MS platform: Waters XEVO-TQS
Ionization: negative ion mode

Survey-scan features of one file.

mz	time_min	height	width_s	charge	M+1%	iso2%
339.421	3.33	1.4e6	10	-	-	-
126.829	3.33	1.1e6	57	-	-	-
60.802	3.33	1.1e6	18	-	-	-
224.869	3.33	9.6e5	31	-	-	-
311.120	3.36	2.4e6	16	-	-	-
339.357	3.36	1.9e6	29	-	-	-
207.708	3.36	1.8e6	18	-	-	-
339.037	3.36	1.3e6	14	-	-	-
178.828	3.36	9.9e5	18	-	-	-
235.435	3.36	7.6e5	14	-	-	-
208.156	3.40	2.4e6	31	-	-	-
178.764	3.40	1.1e6	16	-	-	-
116.839	3.43	1.5e6	37	-	-	-
256.310	3.43	1.4e6	24	-	-	-
224.997	3.43	1.3e6	51	-	-	-
125.612	3.43	1.2e6	16	-	-	-
297.354	3.43	1.1e6	20	-	-	-
112.740	3.43	1.0e6	12	-	-	-
256.182	3.43	9.4e5	16	-	-	-
116.967	3.43	8.4e5	14	-	-	-
184.655	3.47	2.3e6	8	-	-	-
231.337	3.50	2.0e6	31	-	-	-
207.772	3.50	1.6e6	33	-	-	-
274.815	3.50	1.5e6	14	-	-	-
94.489	3.50	1.4e6	16	-	-	-
293.704	3.50	1.3e6	27	-	-	-
194.389	3.50	1.2e6	24	-	-	-
184.527	3.50	1.2e6	14	-	-	-
215.520	3.50	9.8e5	8	-	-	-
230.760	3.53	2.1e6	22	-	-	-
185.104	3.53	1.8e6	12	-	-	-
207.900	3.53	1.2e6	24	-	-	-
284.035	3.53	1.1e6	16	-	-	-
231.017	3.57	3.1e6	20	-	-	-
208.092	3.57	2.7e6	16	-	-	-
231.081	3.57	2.6e6	27	-	-	-
231.273	3.57	2.1e6	27	-	-	-
94.681	3.57	1.9e6	37	-	-	-
230.632	3.57	1.9e6	24	-	-	-
231.145	3.60	2.2e6	31	-	-	-
